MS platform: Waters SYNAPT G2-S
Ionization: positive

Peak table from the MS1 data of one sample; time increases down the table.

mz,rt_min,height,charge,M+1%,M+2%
786.822,13.24,1.9e3,-,-,-
598.835,13.24,1.8e3,-,-,-
128.144,13.24,1.8e3,-,-,-
213.111,13.24,1.6e3,-,-,-
146.981,13.24,1.6e3,-,-,-
498.900,13.24,1.5e3,-,-,-
663.454,13.24,1.5e3,-,-,-
148.087,13.24,1.4e3,-,-,-
290.074,13.24,1.0e3,-,-,-
436.859,13.24,1.0e3,-,-,-
216.923,13.24,9.5e2,-,-,-
352.897,13.24,9.0e2,-,-,-
572.833,13.24,8.1e2,-,-,-
504.845,13.24,8.1e2,-,-,-
464.861,13.24,7.5e2,-,-,-
178.123,13.24,7.1e2,-,-,-
193.132,13.24,6.0e2,-,-,-
353.213,13.24,5.4e2,-,-,-
836.750,13.24,5.3e2,-,-,-
354.893,13.24,4.7e2,-,-,-
151.099,13.24,4.3e2,-,-,-
226.160,13.24,4.1e2,-,-,-
742.754,13.24,4.0e2,-,-,-
221.164,13.24,2.5e2,-,-,-
140.069,13.29,2.2e3,-,-,-
370.246,13.29,1.7e3,-,-,-
189.114,13.29,1.4e3,-,-,-
361.147,13.29,1.4e3,-,-,-
271.167,13.29,1.1e3,-,-,-
420.884,13.29,1.1e3,-,-,-
231.123,13.29,8.3e2,-,-,-
107.061,13.29,6.1e2,-,-,-
229.068,13.29,6.0e2,-,-,-
218.108,13.29,5.5e2,-,-,-
320.864,13.29,5.4e2,-,-,-
533.219,13.29,4.8e2,-,-,-
220.111,13.29,4.7e2,-,-,-
239.090,13.29,4.6e2,-,-,-
577.249,13.29,3.7e2,-,-,-
207.125,13.29,3.6e2,-,-,-
313.161,13.29,2.7e2,-,-,-
272.150,13.29,2.6e2,-,-,-
143.960,13.35,2.4e3,-,-,-
100.511,13.35,2.3e3,-,-,-
101.965,13.35,1.2e3,-,-,-
125.072,13.35,1.0e3,-,-,-
371.163,13.35,1.0e3,-,-,-
128.958,13.35,7.6e2,-,-,-
174.090,13.35,4.5e2,-,-,-
137.965,13.43,2.3e3,-,-,-
165.992,13.43,2.2e3,-,-,-
182.962,13.43,2.0e3,-,-,-
102.955,13.43,1.9e3,-,-,-
110.009,13.43,1.8e3,-,-,-
143.982,13.43,1.3e3,-,-,-
109.970,13.43,1.3e3,-,-,-
140.963,13.43,9.3e2,-,-,-
116.973,13.43,9.2e2,-,-,-
138.972,13.43,8.9e2,-,-,-
125.965,13.43,8.2e2,-,-,-
141.936,13.43,7.8e2,-,-,-
199.182,13.43,3.3e2,-,-,-
241.885,13.49,2.3e3,-,-,-
122.965,13.49,1.3e3,-,-,-
213.890,13.49,1.3e3,-,-,-
244.918,13.49,6.3e2,-,-,-
130.959,13.49,5.9e2,-,-,-
116.963,13.49,3.1e2,-,-,-
105.963,13.49,3.0e2,-,-,-
230.890,13.63,2.0e3,-,-,-
116.975,13.63,1.0e3,-,-,-
111.969,13.63,1.0e3,-,-,-
160.964,13.63,5.9e2,-,-,-
115.979,13.63,5.7e2,-,-,-
186.958,13.63,5.7e2,-,-,-
100.933,13.63,5.1e2,-,-,-
138.960,13.63,4.2e2,-,-,-
149.954,13.63,4.0e2,-,-,-
129.015,13.63,3.7e2,-,-,-
235.872,13.63,2.7e2,-,-,-
261.908,13.63,2.5e2,-,-,-
279.865,13.70,1.2e3,1,29,-
139.964,13.70,5.8e2,-,-,-
184.886,13.70,5.6e2,-,-,-
396.793,13.70,4.9e2,-,-,-
196.410,13.70,4.7e2,-,-,-
217.860,13.70,4.5e2,-,-,-
321.887,13.70,3.9e2,-,-,-
290.858,13.70,3.8e2,-,-,-
155.957,13.70,3.5e2,-,-,-
185.893,13.70,3.3e2,-,-,-
206.949,13.70,2.2e2,-,-,-
277.895,13.70,1.6e2,-,-,-
114.972,13.76,2.3e3,-,-,-
172.977,13.76,1.9e3,-,-,-
131.951,13.76,1.7e3,-,-,-
247.893,13.76,1.6e3,-,-,-
201.888,13.76,1.5e3,-,-,-
124.956,13.76,1.3e3,-,-,-
275.888,13.76,1.2e3,-,-,-
